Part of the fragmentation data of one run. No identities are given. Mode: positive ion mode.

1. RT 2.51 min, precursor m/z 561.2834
# Intense, > 50 %
561.289
# Faint, ≤ 10 %
59.063 441.176 543.386 543.479 501.324 501.189 321.237 526.387 501.346 282.248 543.460 520.275 479.189

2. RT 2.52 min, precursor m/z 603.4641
# Intense, > 50 %
603.458 321.210
# Faint, ≤ 10 %
585.498 339.222 601.535

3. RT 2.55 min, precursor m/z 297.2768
# Intense, > 50 %
149.023 150.027
# Moderate, 10–50 %
280.164 297.277 206.089 279.234 265.250 256.268
# Faint, ≤ 10 %
247.240 205.087 121.028 135.118 121.102 81.073

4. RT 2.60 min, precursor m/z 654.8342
# Intense, > 50 %
637.305
# Moderate, 10–50 %
581.242 638.309 525.180 582.245
# Faint, ≤ 10 %
337.024 393.085 469.114 526.183 654.828

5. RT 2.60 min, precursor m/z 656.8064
# Intense, > 50 %
639.309 637.301
# Moderate, 10–50 %
583.245 656.807 581.240 654.331 640.316
# Faint, ≤ 10 %
582.247 525.177 527.187 526.186 584.254 648.297 638.296

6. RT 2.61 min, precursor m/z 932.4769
# Intense, > 50 %
637.304
# Moderate, 10–50 %
654.331 932.483 581.241

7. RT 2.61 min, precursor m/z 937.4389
# Intense, > 50 %
937.438 659.287
# Moderate, 10–50 %
301.141

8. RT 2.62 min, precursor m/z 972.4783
# Intense, > 50 %
637.304
# Moderate, 10–50 %
654.330 972.481 581.240
# Faint, ≤ 10 %
638.306 655.335

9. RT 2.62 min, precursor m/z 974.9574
# Intense, > 50 %
637.304 974.957 659.286
# Moderate, 10–50 %
654.328 581.242
# Faint, ≤ 10 %
638.310 966.445 639.310 660.291 640.317

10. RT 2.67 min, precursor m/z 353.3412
# Intense, > 50 %
353.342
# Moderate, 10–50 %
123.113 74.099 209.150 270.110 69.076 321.268 121.105 95.088
# Faint, ≤ 10 %
205.189 109.104 335.236 295.183 81.081

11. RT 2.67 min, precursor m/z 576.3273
# Intense, > 50 %
531.273 576.334
# Moderate, 10–50 %
558.459 119.087 397.203
# Faint, ≤ 10 %
403.370 307.116 522.427 558.390 404.354 263.127 390.340 404.371 205.082

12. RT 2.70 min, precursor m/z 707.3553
# Intense, > 50 %
707.359
# Moderate, 10–50 %
71.063
# Faint, ≤ 10 %
645.356 429.231 647.403 647.299 689.316 671.424 429.252 645.426 587.491 184.077 659.293 654.351

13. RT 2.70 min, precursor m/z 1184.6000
# Intense, > 50 %
531.275 1184.600
# Moderate, 10–50 %
637.307
# Faint, ≤ 10 %
548.296 654.332 397.202 1167.822

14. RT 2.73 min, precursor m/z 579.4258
# Intense, > 50 %
301.141 579.427
# Moderate, 10–50 %
570.914 561.489
# Faint, ≤ 10 %
133.087 177.112 543.475 89.060 458.789

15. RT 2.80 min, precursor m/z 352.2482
# Intense, > 50 %
74.098
# Moderate, 10–50 %
59.066
# Faint, ≤ 10 %
279.089 335.227 201.056 159.069 101.062

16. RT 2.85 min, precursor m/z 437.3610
# Intense, > 50 %
437.362
# Moderate, 10–50 %
377.130
# Faint, ≤ 10 %
261.045 420.346 279.050 235.058 256.957 420.269 419.390 402.324 217.061 419.343 401.343 303.298

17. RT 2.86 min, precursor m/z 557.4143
# Intense, > 50 %
540.258
# Moderate, 10–50 %
548.897
# Faint, ≤ 10 %
159.080 484.190 177.111 539.438 231.077 175.018 133.085 436.775 89.060 374.095 160.081 59.062

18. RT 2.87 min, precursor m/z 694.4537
# Intense, > 50 %
579.533
# Moderate, 10–50 %
694.458
# Faint, ≤ 10 %
407.258 634.448

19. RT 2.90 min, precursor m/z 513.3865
# Intense, > 50 %
513.388
# Moderate, 10–50 %
504.876 133.086
# Faint, ≤ 10 %
384.234 177.111 392.749 89.061 496.414 503.295 341.813 240.231 221.141 265.166 353.216

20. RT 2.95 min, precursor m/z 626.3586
# Intense, > 50 %
626.361
# Moderate, 10–50 %
88.112
# Faint, ≤ 10 %
433.368 591.449 591.497 609.411 609.497 609.468 167.071 573.458 573.499 311.217 346.258 609.387

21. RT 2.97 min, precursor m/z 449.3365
# Intense, > 50 %
59.062
# Moderate, 10–50 %
431.380
# Faint, ≤ 10 %
413.404 147.077 177.122

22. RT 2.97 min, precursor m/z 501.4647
# Intense, > 50 %
501.459 369.351
# Moderate, 10–50 %
59.063
# Faint, ≤ 10 %
484.342 483.360 441.309 111.090 484.371 301.135 161.130 468.363 466.301 434.365 369.386

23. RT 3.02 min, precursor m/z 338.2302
# Intense, > 50 %
59.063
# Moderate, 10–50 %
60.084 60.066 321.240
# Faint, ≤ 10 %
101.057 176.989 149.018 246.184 60.057 280.086 225.158

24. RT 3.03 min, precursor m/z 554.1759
# Intense, > 50 %
371.103 355.070
# Moderate, 10–50 %
554.177 223.061 281.048 266.999 420.194
# Faint, ≤ 10 %
537.153 419.198 297.078 207.031 519.129 501.407 537.345

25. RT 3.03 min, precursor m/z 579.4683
# Intense, > 50 %
301.140
# Moderate, 10–50 %
561.489
# Faint, ≤ 10 %
543.482

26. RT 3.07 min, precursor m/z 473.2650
# Intense, > 50 %
473.264
# Moderate, 10–50 %
59.062
# Faint, ≤ 10 %
88.113 420.394 413.268 438.378 471.746 456.415 438.414 301.147 219.165 438.351 437.350 414.291

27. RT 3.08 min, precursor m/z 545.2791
# Intense, > 50 %
435.169 545.287
# Moderate, 10–50 %
229.001 321.236 183.039
# Faint, ≤ 10 %
379.105 295.217 527.479 165.025 527.394 247.160 379.124 528.398 59.063

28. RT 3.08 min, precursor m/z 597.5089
# Intense, > 50 %
219.174
# Moderate, 10–50 %
579.502 562.492 580.500
# Faint, ≤ 10 %
561.490 597.517 281.247 317.264 580.378 544.474 319.219 299.255 263.236 407.384

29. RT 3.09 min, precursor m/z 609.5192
# Intense, > 50 %
609.522
# Moderate, 10–50 %
433.366 167.067
# Faint, ≤ 10 %
59.062 574.507 592.448 489.319 313.141 471.354 314.143 591.434 607.448 574.461 280.243

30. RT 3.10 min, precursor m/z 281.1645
# Intense, > 50 %
151.029 150.026 149.023
# Moderate, 10–50 %
281.165 207.088
# Faint, ≤ 10 %
206.091 121.028 205.085 122.032 123.033

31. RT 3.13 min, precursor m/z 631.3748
# Intense, > 50 %
631.382
# Faint, ≤ 10 %
59.063 613.412 571.357 518.000 614.315 596.466 573.340 199.022 301.140 573.312 519.997

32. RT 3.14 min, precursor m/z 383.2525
# Intense, > 50 %
323.226 383.254
# Moderate, 10–50 %
301.141
# Faint, ≤ 10 %
324.233 341.229 309.214

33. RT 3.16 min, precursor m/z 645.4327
# Intense, > 50 %
301.140
# Moderate, 10–50 %
645.431 367.285 585.392
# Faint, ≤ 10 %
301.072

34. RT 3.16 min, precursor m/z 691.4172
# Intense, > 50 %
413.266 691.408
# Moderate, 10–50 %
631.487 301.141
# Faint, ≤ 10 %
630.486 347.220 184.072 406.234 633.495 631.423 631.354 413.316 631.528

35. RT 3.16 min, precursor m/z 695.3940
# Intense, > 50 %
351.308
# Moderate, 10–50 %
580.536 635.457
# Faint, ≤ 10 %
350.303

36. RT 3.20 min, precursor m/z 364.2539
# Intense, > 50 %
323.225 329.295 347.306
# Moderate, 10–50 %
255.260
# Faint, ≤ 10 %
364.250 327.288 254.259 253.255 273.269 328.294 346.312 329.200 341.233 95.084

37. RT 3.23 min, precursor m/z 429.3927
# Intense, > 50 %
165.093 309.249 281.242
# Moderate, 10–50 %
383.336 328.219 59.063 411.271 411.372 308.243 163.148 394.365 379.314 328.232 295.195

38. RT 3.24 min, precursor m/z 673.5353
# Intense, > 50 %
329.241 673.533
# Moderate, 10–50 %
367.279 613.500
# Faint, ≤ 10 %
389.261 631.511 613.418

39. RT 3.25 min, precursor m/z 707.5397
# Intense, > 50 %
647.450 429.248 345.298 663.460
# Moderate, 10–50 %
327.290 328.293 362.318 429.228 429.344 647.352 363.332 346.291 587.241 184.078

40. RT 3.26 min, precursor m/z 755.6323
# Intense, > 50 %
755.623 695.506 411.240 695.535
# Moderate, 10–50 %
669.474 635.492 329.233 738.534 471.297 711.516 329.258
# Faint, ≤ 10 %
657.454 59.061

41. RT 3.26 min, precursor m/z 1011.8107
# Intense, > 50 %
667.515 1011.808
# Moderate, 10–50 %
951.731 951.681 727.456 951.620 951.816
# Faint, ≤ 10 %
667.566 619.492 667.349 951.595 727.382 727.515 727.537

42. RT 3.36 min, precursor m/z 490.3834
# Intense, > 50 %
490.390 455.338
# Moderate, 10–50 %
100.112 313.275 432.354
# Faint, ≤ 10 %
102.133 217.114 313.261 473.351 484.348 449.321 143.074 185.080 88.112

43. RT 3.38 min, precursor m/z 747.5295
# Intense, > 50 %
747.535
# Moderate, 10–50 %
618.319 562.255 674.388 506.193
# Faint, ≤ 10 %
276.099 600.308 438.206 739.023 745.149 685.425 674.357 730.449 111.093

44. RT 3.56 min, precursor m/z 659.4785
# Intense, > 50 %
659.480
# Faint, ≤ 10 %
599.404 621.444 301.139 381.303 650.994 650.957 624.465 618.463 413.277 650.967 133.085 269.144 89.063

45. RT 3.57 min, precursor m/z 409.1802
# Intense, > 50 %
149.022 392.288
# Moderate, 10–50 %
150.026 167.035
# Faint, ≤ 10 %
172.115 280.163 168.036 279.158 71.087 391.357 262.150 57.074 113.131 116.050

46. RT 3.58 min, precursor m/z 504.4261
# Intense, > 50 %
428.365 504.428
# Moderate, 10–50 %
446.375 469.353
# Faint, ≤ 10 %
165.091 391.284 164.084 149.023 59.063

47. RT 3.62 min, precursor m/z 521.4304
# Intense, > 50 %
445.372 503.404 59.061
# Moderate, 10–50 %
427.352 310.286 371.300
# Faint, ≤ 10 %
504.300 59.069

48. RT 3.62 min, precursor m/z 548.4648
# Intense, > 50 %
548.469 531.440
# Moderate, 10–50 %
279.234 251.204 531.268
# Faint, ≤ 10 %
531.289 489.253 119.084 495.412 531.367 419.321 317.104 513.411 513.446

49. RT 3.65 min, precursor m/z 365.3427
# Intense, > 50 %
365.344
# Moderate, 10–50 %
320.294 109.102 81.072
# Faint, ≤ 10 %
161.131 149.021 243.019 123.118 59.062 149.031 88.117 205.082 205.193 95.086

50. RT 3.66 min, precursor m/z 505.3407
# Intense, > 50 %
496.873 505.343
# Moderate, 10–50 %
59.063 133.087 429.367 362.224 488.364 89.060
# Faint, ≤ 10 %
503.304 177.116 177.107 370.742 199.127 487.421

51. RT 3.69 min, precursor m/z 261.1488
# Intense, > 50 %
98.974
# Moderate, 10–50 %
158.998 99.982 141.002 160.010 200.016 159.999
# Faint, ≤ 10 %
140.962 140.003 215.148 225.176 139.992

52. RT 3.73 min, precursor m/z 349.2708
# Intense, > 50 %
332.292
# Moderate, 10–50 %
71.062 149.019 296.917 240.240 314.284 289.054 286.903 185.960 331.944 147.109 112.076
# Faint, ≤ 10 %
176.986

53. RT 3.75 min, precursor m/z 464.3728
# Intense, > 50 %
464.372 74.098
# Moderate, 10–50 %
423.323 447.284 165.089
# Faint, ≤ 10 %
447.372 447.110 429.366 341.018 447.091 429.384 223.176 88.111 447.312

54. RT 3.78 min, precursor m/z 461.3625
# Intense, > 50 %
461.363 452.852
# Faint, ≤ 10 %
71.062 318.197 133.086 444.340 89.061 177.114 221.138 326.709 265.161 426.338 443.377 353.231

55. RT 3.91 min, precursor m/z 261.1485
# Intense, > 50 %
98.976
# Moderate, 10–50 %
99.978 159.998 140.001 244.157 158.997 159.031 141.005 160.040 244.121 201.068 184.097 201.097 201.025

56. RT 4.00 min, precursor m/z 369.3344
# Intense, > 50 %
324.325 369.340
# Faint, ≤ 10 %
301.142 85.064 266.985 88.112 339.340 57.072 59.061 89.116 319.297 85.100 327.082 337.315

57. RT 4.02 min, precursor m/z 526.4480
# Intense, > 50 %
526.447
# Moderate, 10–50 %
88.112 491.456 473.432
# Faint, ≤ 10 %
491.438 459.379 509.455 413.272 509.393 327.194 509.426 473.455 256.264 477.413

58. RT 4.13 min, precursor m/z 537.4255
# Intense, > 50 %
537.424
# Moderate, 10–50 %
59.063
# Faint, ≤ 10 %
501.457 519.458 519.488 477.327 479.384 520.420

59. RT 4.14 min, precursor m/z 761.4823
# Intense, > 50 %
761.485 219.174
# Faint, ≤ 10 %
744.461 179.108 184.073 744.428 701.407 688.409

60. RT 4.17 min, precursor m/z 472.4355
# Intense, > 50 %
413.273 414.271 409.410
# Moderate, 10–50 %
102.128 455.362 352.269 437.389 437.408 419.390 373.368
# Faint, ≤ 10 %
455.403 413.248 391.399 137.132

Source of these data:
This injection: run type: pooled QC; method: reversed-phase LC-MS positive mode QTOF
Study: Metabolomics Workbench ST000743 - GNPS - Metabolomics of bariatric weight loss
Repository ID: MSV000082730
